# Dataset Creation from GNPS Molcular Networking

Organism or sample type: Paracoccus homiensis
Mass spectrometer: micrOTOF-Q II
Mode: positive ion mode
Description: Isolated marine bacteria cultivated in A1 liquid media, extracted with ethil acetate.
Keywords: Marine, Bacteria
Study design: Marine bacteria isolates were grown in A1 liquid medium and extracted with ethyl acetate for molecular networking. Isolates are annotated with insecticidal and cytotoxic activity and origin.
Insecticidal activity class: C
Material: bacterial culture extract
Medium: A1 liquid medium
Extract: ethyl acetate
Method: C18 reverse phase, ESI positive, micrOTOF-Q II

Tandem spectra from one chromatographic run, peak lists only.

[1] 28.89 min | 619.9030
95.0768 3
108.0363 3
116.1071 5
117.1261 3
129.0926 3
133.0838 7
213.1562 3
256.2631 100
257.2652 28
266.1636 3
283.2724 3
285.2748 4
299.3300 3
308.2895 7
309.1989 3
309.2803 4
311.2930 4
323.3267 3
336.3307 8
347.2345 3
353.3488 3
354.3524 3
360.1642 4
381.3114 3
391.1852 3
485.3506 4
509.1246 3
549.4281 3
582.5110 3
584.3251 8
585.3484 3
601.4335 6
602.4208 5
616.5532 3
617.4166 8
617.5966 6

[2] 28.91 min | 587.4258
117.0899 34
133.0854 100
265.1615 30
283.1709 27
285.2790 80
286.2836 13
291.2260 11
299.2562 12
309.1941 48
311.1924 12
327.2051 15
328.2494 11
329.3070 61
330.3105 10
333.1837 11
353.2174 32
397.2450 26
398.2505 11
415.2496 11
435.3656 10
442.2708 12
480.8033 11
547.3242 11
573.3522 10

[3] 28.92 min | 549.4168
93.0844 17
99.0795 15
115.0919 25
117.0881 100
119.0800 16
138.0481 15
221.1291 14
262.2543 15
265.1652 15
271.7167 21
291.2152 70
298.3471 37
309.2349 14
315.1750 14
343.2039 14
349.2649 45
357.1393 24
367.2783 22
371.2395 18
373.1764 14
407.2988 68
411.2690 16
440.3242 17
443.3367 19
465.3372 20
467.3280 24
525.3751 15
531.4361 15
542.4045 18
546.4951 21
547.3549 58

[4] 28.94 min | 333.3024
97.0611 30
97.8546 51
109.0919 32
121.0790 31
147.0690 48
203.8819 9
213.0290 29
255.0491 26
255.2356 48
256.2225 4
275.2809 19
287.0901 32
294.2943 32
298.9094 15
315.2744 35
317.2360 29
326.9240 4
331.2106 100

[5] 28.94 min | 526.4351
105.0613 4
107.0794 4
108.0803 3
117.0865 7
127.0878 2
129.0831 3
131.0789 3
133.0913 10
145.0686 3
271.2661 9
275.1668 4
283.1776 9
284.1748 4
291.2250 4
309.1856 3
310.0903 2
315.2859 22
316.3008 5
327.2039 68
328.2010 18
329.2030 4
373.1135 4
377.3186 8
421.3467 10
447.5036 3
465.3859 5
466.3849 7
487.3985 3
491.3864 3
509.4035 100
510.4073 28
511.4089 7
523.5909 3
524.3265 4
524.5711 15
526.4370 29

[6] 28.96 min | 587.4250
117.0894 27
133.0837 79
134.0854 14
265.1653 35
275.2151 16
283.1738 30
285.2769 100
286.2804 22
309.1848 52
327.2033 21
327.7591 19
329.3047 94
330.3041 18
353.2186 58
354.2225 13
391.3396 14
397.2390 41
415.2570 14
421.2323 13
435.3477 13
441.2642 25
461.3773 13
472.2797 15
480.7970 16
485.2987 13
503.3094 14
529.3156 14
547.3264 26

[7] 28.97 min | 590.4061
117.0910 37
133.0836 100
134.0904 12
265.1624 36
283.1694 12
285.2779 61
286.2717 17
297.2301 17
309.1929 25
311.1817 10
327.2021 16
329.3022 48
330.3072 14
333.1832 20
353.2173 34
371.2200 11
377.2109 13
397.2466 22
398.2472 17
421.2312 10
441.2603 14
503.3115 12
579.4142 11

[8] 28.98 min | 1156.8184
111.1162 2
117.0881 4
133.0867 6
134.0899 3
308.1115 2
323.1280 2
355.1287 2
423.2898 2
503.3120 2
510.2182 2
510.5709 2
575.4996 4
596.5631 2
605.0771 2
610.2043 2
612.3157 2
665.2877 2
691.3025 2
716.5197 2
738.4943 4
739.5150 2
760.4641 2
763.9060 2
769.5663 2
830.6298 4
831.6104 3
832.5986 2
839.4494 2
1110.0934 2
1139.7559 3
1140.7357 2
1151.8004 2
1152.8481 2
1153.8181 2
1155.0699 2
1156.8094 100

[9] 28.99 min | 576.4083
101.0590 28
111.0431 45
112.0611 5
129.0534 18
273.2003 6
281.2385 5
287.1803 11
301.1274 5
309.1812 7
327.2569 74
328.2579 19
329.1599 6
329.2897 5
341.2688 88
342.2661 20
343.1732 6
345.2618 13
346.0208 5
357.1583 5
359.2788 7
397.2361 6
415.2283 100
416.2363 21
417.2205 6
421.0738 6
425.2097 5
455.2895 7
473.3074 5
487.3185 15
517.1836 5
541.3774 36
542.3813 22
559.3892 13
561.3860 6
574.3691 10
574.5014 9

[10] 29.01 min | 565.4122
117.1003 11
131.0736 11
133.0853 100
265.1658 13
283.1801 12
283.2624 11
285.2793 84
286.3069 11
287.1617 10
297.2509 10
309.1925 44
327.2005 29
327.7540 11
329.3062 65
330.3036 30
353.2186 35
357.1477 54
391.3428 13
397.2363 28
398.2372 12
441.2490 19
450.2618 11
458.7863 11
463.2803 11
546.3549 11
547.3294 51
563.3291 29

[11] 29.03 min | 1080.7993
97.0608 3
117.0881 9
157.1367 2
263.1578 1
303.1883 2
311.2792 2
319.1860 1
320.0087 1
322.1316 1
373.1300 2
433.2096 3
434.2438 2
439.3165 2
458.2481 2
480.3105 1
499.2967 1
502.0486 1
505.2369 1
510.2876 2
575.5081 4
576.4922 4
580.2703 2
590.4032 2
598.2657 2
686.4409 2
691.2986 2
709.6850 2
716.5125 4
717.5132 1
738.4636 2
747.5891 1
765.7988 2
767.4865 2
813.6089 2
1078.5702 2
1080.7917 100

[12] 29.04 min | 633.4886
103.0537 6
105.0711 7
109.0977 6
269.1781 17
270.1791 12
273.2153 6
279.1673 7
287.2291 9
291.2319 29
293.1935 6
303.2665 6
313.1949 6
315.1843 5
317.2399 6
331.2654 16
335.2566 63
336.2604 15
337.2022 16
338.2104 6
355.2073 77
356.2129 19
357.1550 7
395.2522 5
413.2537 9
481.3534 97
482.3581 26
491.2824 6
493.3865 100
494.3913 39
539.3820 14
540.4124 6
557.4055 6
615.4439 77
616.4408 40
617.4150 8
631.5110 10

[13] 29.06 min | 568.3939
89.0540 11
117.0903 33
133.0849 100
134.0865 15
135.0911 9
265.1648 16
283.1703 22
285.2768 34
286.2777 18
309.1873 27
327.2031 23
329.3065 31
330.3044 17
333.1892 16
353.2183 23
354.2194 9
357.1416 18
371.2306 18
377.2112 19
397.2454 12
398.2484 10
421.2393 9
441.2647 11
450.2786 10

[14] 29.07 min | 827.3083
97.0665 7
115.0697 10
117.0906 9
269.9206 6
273.2009 10
274.2044 7
283.2642 7
288.1022 7
289.1024 13
290.0989 9
291.1144 18
292.1186 7
303.1032 6
313.1647 7
339.1767 6
357.1504 7
366.0956 7
373.1806 7
389.3017 8
395.1772 7
396.1835 10
459.0792 6
471.0788 9
491.1028 27
492.0959 10
493.1010 11
507.2587 9
549.1069 9
567.3025 9
628.2069 7
639.4630 8
691.2845 6
768.2995 6
813.5934 30
813.8970 6
827.2977 100

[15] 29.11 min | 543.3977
91.0458 26
107.0520 28
109.1049 25
111.1123 26
117.0793 28
121.0590 37
133.0871 66
265.1645 31
283.1624 27
285.2706 59
286.2793 49
287.2244 31
305.2448 100
306.2410 46
309.1971 37
311.1816 28
327.1892 34
329.2983 60
349.2750 27
353.2534 29
371.2096 29
377.2121 26
387.2281 24
390.2780 33
397.2329 53
428.2502 35
459.2613 25
469.3362 25
525.2837 39
525.3706 27
527.3866 77
528.4047 36
529.4079 25
540.5933 49
541.3499 34
541.6016 25

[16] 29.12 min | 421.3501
95.0809 91
99.0786 45
105.0600 37
107.0786 69
109.0606 32
114.0925 43
126.1338 33
129.0138 52
149.0142 37
251.0233 24
255.2273 32
259.2266 36
278.2131 27
296.2244 71
303.1163 43
307.1918 25
309.1875 30
321.1179 49
322.2166 32
343.3578 25
351.0662 38
358.2635 42
359.2256 42
361.2868 24
366.3021 27
373.1058 27
376.3403 33
379.0886 35
387.2709 37
389.2871 34
395.3627 30
402.3318 40
403.1042 36
405.3784 28
407.3242 25
419.2900 100

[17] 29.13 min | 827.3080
111.0792 18
115.0819 12
263.0075 13
278.0893 12
287.6882 15
292.1007 19
309.2769 14
327.2801 13
335.0898 15
346.2585 12
357.1648 14
365.1510 13
376.3160 14
395.1793 12
421.2529 15
422.2944 20
423.3065 46
429.2560 15
430.4018 12
444.0846 14
447.8082 12
481.2619 12
491.0950 24
492.1158 12
493.1096 15
518.3765 16
536.1336 13
584.4379 13
657.5332 15
691.3039 18
692.3262 16
693.3140 15
696.1217 12
811.6002 15
813.6053 30
827.3093 100

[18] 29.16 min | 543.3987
89.0568 18
111.1177 10
117.0882 24
131.0686 9
133.0853 100
265.1639 30
283.1780 20
285.2765 82
286.2901 11
309.1855 59
310.1877 15
311.1966 10
327.2004 20
329.3034 80
330.3149 11
353.2107 56
354.2290 11
371.2315 19
391.3335 16
397.2468 35
415.2495 13
428.2578 28
435.3637 18
485.2917 17
503.3078 25
504.3144 10

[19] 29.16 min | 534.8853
91.0478 6
105.0620 5
107.0345 4
119.0818 8
269.7309 5
270.3145 10
277.2141 4
281.2438 100
282.2516 21
284.2910 14
298.3422 8
299.2796 4
303.1228 5
310.2620 4
312.3123 8
335.1693 4
342.9695 4
351.1826 4
357.1460 21
359.2568 4
384.3138 4
398.2184 4
399.3747 4
400.2725 9
413.2831 4
420.0134 4
465.1931 4
483.2641 4
505.2716 5
517.3268 4
518.2925 4
519.3667 5
520.1870 4
531.4400 4
532.4824 10
533.3345 17

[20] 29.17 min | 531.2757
87.0216 16
91.0616 16
99.0757 16
119.0849 100
120.0906 17
121.0934 32
133.0761 20
135.0901 16
152.0184 15
196.1217 15
251.1066 15
277.1942 23
279.2264 18
287.2006 18
291.2035 17
298.2800 17
307.1006 18
311.2057 16
312.2635 17
333.2523 15
335.2508 25
338.6982 19
357.1538 63
383.1780 16
398.1753 47
401.2415 23
411.1642 17
438.1385 15
485.2961 16
488.3833 23
495.3560 22
497.3360 17
497.4512 15
513.3694 17
514.3860 15
529.3701 34

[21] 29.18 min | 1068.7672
111.1101 1
113.0572 1
133.0826 7
134.0867 1
285.2915 1
316.1132 1
357.1552 2
359.0178 1
413.1970 1
441.4377 1
469.2753 1
503.3345 1
523.2770 1
536.5617 1
538.5959 1
539.5909 1
552.5066 1
556.3292 1
575.5146 1
716.5347 1
738.4838 1
755.4939 1
757.4913 1
760.4880 7
761.4971 2
783.5860 1
1010.5466 1
1051.6857 1
1052.7018 1
1062.9790 1
1068.7557 100

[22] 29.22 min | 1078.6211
111.0401 5
115.0791 3
117.0918 4
129.0573 2
299.2183 60
300.2227 10
355.1780 9
357.1462 2
373.1872 50
374.1837 9
375.1881 2
413.2037 7
431.2238 28
432.2268 6
467.2502 3
485.3083 25
486.3104 9
501.2293 3
541.2607 2
559.2747 16
560.2764 5
599.2756 4
617.3121 7
618.3108 3
639.2997 2
653.3480 3
671.3973 13
672.4030 5
693.3756 3
745.3708 3
746.3725 2
785.3557 4
803.3873 4
1043.5715 5
1063.7687 3
1078.6163 100

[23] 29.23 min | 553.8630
105.0661 63
107.0726 38
269.1963 21
270.2945 29
291.2049 24
292.2101 21
298.3467 29
313.1920 38
328.1801 23
331.2109 30
332.2039 22
341.1717 31
345.1679 22
358.2610 24
371.2261 61
384.2465 22
389.2475 31
389.3510 24
391.1602 21
410.3959 20
411.2828 25
417.3730 26
445.2711 21
447.2909 24
492.5446 21
501.0725 20
505.3217 28
506.3203 22
520.3628 24
539.3813 26
540.4189 35
551.3906 100
551.5988 76

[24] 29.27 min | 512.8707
107.0694 3
116.0522 3
125.0901 3
133.0907 4
135.0767 4
139.0306 4
252.0978 4
270.3086 4
277.0168 3
277.1576 4
277.2484 4
290.2728 3
298.1639 4
309.1873 5
311.1640 5
319.0784 3
319.3884 4
321.0357 3
331.1830 5
334.3025 5
344.2735 3
349.2714 6
357.1368 7
387.0615 4
407.2349 3
438.0899 4
452.2702 3
459.4149 4
468.3764 4
477.3521 6
492.3637 4
493.3726 5
495.3686 6
510.3326 5
510.5589 100
511.2988 9

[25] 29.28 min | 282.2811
93.0661 17
95.0771 75
96.0871 12
97.0686 24
98.0988 11
99.0677 12
100.0731 100
101.0643 16
102.0887 11
107.0796 34
109.0978 32
111.1121 46
112.1102 13
114.0883 50
115.0382 4
121.0991 16
123.1153 22
126.0925 8
128.0991 10
135.1111 24
139.1107 8
247.2594 10
264.9341 4
265.2430 36
266.2723 29
280.2762 10

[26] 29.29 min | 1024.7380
115.0770 1
117.0856 1
131.0683 1
133.0869 6
285.2790 1
327.1987 1
329.2960 1
441.2632 1
527.3304 1
549.4727 1
712.4803 1
713.4727 1
714.4977 1
1007.7059 2
1008.7318 1
1009.7045 1
1024.7345 100

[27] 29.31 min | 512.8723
105.0641 9
107.0687 7
121.1085 4
123.0819 5
133.0809 4
251.1366 4
297.1538 16
298.1740 5
303.2914 5
308.2433 5
309.2165 6
311.2321 4
321.1263 4
326.3025 4
327.1948 7
353.2140 5
357.1443 8
358.1378 4
379.3559 4
398.2578 4
399.3138 4
429.3656 4
443.3298 4
461.3634 4
466.4274 7
471.0883 4
475.3406 5
483.2642 4
494.3926 5
495.3782 11
496.3776 8
497.3343 5
510.3452 4
510.5566 100
511.0110 4
511.3244 22

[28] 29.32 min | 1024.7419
117.0856 1
131.0671 1
133.0836 5
357.1361 1
526.3329 1
526.8463 1
573.4603 1
712.4985 1
713.4763 1
1007.7012 4
1008.7200 2
1024.7317 100

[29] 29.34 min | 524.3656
89.0548 18
117.0910 27
133.0873 100
177.1044 11
265.1702 9
283.1835 14
284.1889 10
285.2848 35
286.2770 12
309.1872 34
327.1949 25
329.3042 26
330.3153 13
353.2148 28
354.2161 9
362.2248 10
377.2152 18
397.2453 11
459.2846 17
460.2830 10
503.3044 22
504.3235 9
522.5776 54

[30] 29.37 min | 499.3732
89.0540 7
111.1255 10
118.0922 7
133.0868 100
177.1140 12
265.1590 12
283.1761 6
285.2721 24
286.2820 7
291.2289 6
309.1971 16
327.1961 20
329.3091 27
353.2076 18
354.2227 7
371.2207 8
391.3424 8
397.2484 13
413.2744 7
415.2539 12
441.2641 10
459.2788 25
485.2956 7
497.3522 17

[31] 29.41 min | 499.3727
89.0545 13
111.1172 6
117.0887 16
131.0691 7
133.0844 100
134.0872 11
265.1664 13
267.1778 7
283.1699 10
285.2745 21
309.1912 26
327.2024 20
329.3052 24
347.3156 6
353.2240 22
371.2284 7
375.2059 5
377.2107 9
384.2361 11
391.3409 6
397.2384 15
415.2597 7
441.2690 12
459.2746 29
460.2758 7
461.3237 6
485.3040 8

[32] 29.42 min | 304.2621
107.0910 31
128.0653 100
257.2484 88
287.0747 40
287.2292 67

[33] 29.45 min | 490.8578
91.0543 11
99.0425 15
101.0643 100
102.1237 18
105.0817 13
107.0820 19
133.0882 10
150.0521 10
271.2281 10
281.1580 14
281.2511 21
282.2771 21
287.0946 11
294.8465 10
299.2650 18
304.2361 11
320.9601 12
327.2288 13
332.1863 12
353.2947 15
357.1532 52
359.2748 11
365.3320 11
406.1157 11
410.1524 10
415.4321 11
437.3353 11
445.4626 10
449.1360 10
453.2953 11
455.3428 14
457.3207 27
459.3222 12
463.1138 11
488.3364 16
489.3002 33

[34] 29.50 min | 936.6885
87.0557 9
107.0839 10
117.0934 9
133.0819 72
285.2997 10
309.1874 10
321.2335 9
328.2840 10
345.0864 8
353.2211 9
354.2315 9
374.3342 8
397.2809 13
435.3446 8
441.2778 10
471.3245 20
486.3020 13
509.2811 9
531.1163 10
536.2377 8
549.4868 11
617.4138 9
649.4243 8
678.2486 13
724.4208 11
738.4665 10
766.5140 9
799.7590 10
887.4305 8
907.4895 10
920.6570 100
921.6462 56
922.6365 29
923.6205 12
933.7825 9
934.0621 8

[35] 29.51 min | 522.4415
107.0773 3
117.0876 4
121.0994 3
128.8564 2
130.1571 34
131.0341 3
131.1659 3
133.0868 5
143.0856 3
145.1200 100
146.1243 16
270.0753 8
288.0817 12
289.2496 4
297.0910 3
298.3309 3
300.1410 4
329.1484 3
330.1377 3
344.0745 9
374.1179 6
375.1207 3
386.1437 4
404.1230 5
433.3534 3
442.3673 3
454.3250 3
459.2871 3
484.3599 4
485.3477 5
503.3271 3
503.4738 3
505.3960 9
520.1760 20
520.3369 6
520.4640 6

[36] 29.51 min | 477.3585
89.0555 15
97.0971 6
111.1158 6
117.0892 7
131.0686 9
133.0855 100
134.0870 6
265.1561 13
275.2185 6
283.1766 12
284.1761 7
285.2765 21
309.1866 18
313.2735 10
327.2004 15
329.3059 18
353.2062 11
354.2173 6
362.2227 16
362.7271 7
371.2326 8
397.2396 12
415.2470 25
441.2954 9
459.2809 34
460.2786 12

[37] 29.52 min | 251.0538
94.9874 8
95.0522 71
113.0033 20
152.0743 70
153.0681 100
171.0755 52
235.1345 48
247.1394 9

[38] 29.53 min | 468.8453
91.0508 11
99.0727 12
105.0730 20
107.0821 11
117.0876 12
121.1190 16
151.0603 12
157.0684 14
187.1108 12
248.9058 11
260.1638 10
271.2320 13
273.0959 12
277.1979 13
283.1686 28
285.1900 14
305.2740 14
316.2065 18
321.2406 14
329.1710 10
371.2426 14
391.3192 11
400.2350 17
405.3370 25
407.3938 12
415.2961 11
433.3710 11
434.2463 12
435.2795 13
441.1386 12
452.3527 11
453.3604 21
466.2980 18
466.3906 28
466.5356 100
467.3049 26

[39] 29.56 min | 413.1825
105.0615 3
109.0949 3
113.0976 2
117.0617 2
121.1037 4
265.2574 3
273.0286 100
273.1949 3
274.0591 4
289.2890 3
295.2277 2
301.3338 3
314.0593 8
316.0616 2
331.1529 2
348.2021 3
349.2997 3
350.0875 3
352.3206 2
353.2856 2
355.1819 6
356.1933 3
357.1594 3
361.2960 2
377.3408 5
381.3163 2
381.6725 2
387.0346 3
391.3271 2
393.3073 5
394.3165 4
395.3269 6
396.4313 6
411.2597 5
411.4161 8
413.1886 42

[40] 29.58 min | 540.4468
107.0827 5
147.1085 3
269.2893 3
270.3149 4
291.2352 4
292.0533 4
293.0612 2
297.3321 3
298.3440 5
301.2775 3
305.2482 3
327.1931 3
359.1707 2
388.2791 2
407.3214 2
447.3681 3
505.3571 3
521.4215 3
523.4072 8
524.4222 5
527.3935 2
537.5809 26
537.7427 3
538.3669 6
538.5872 100
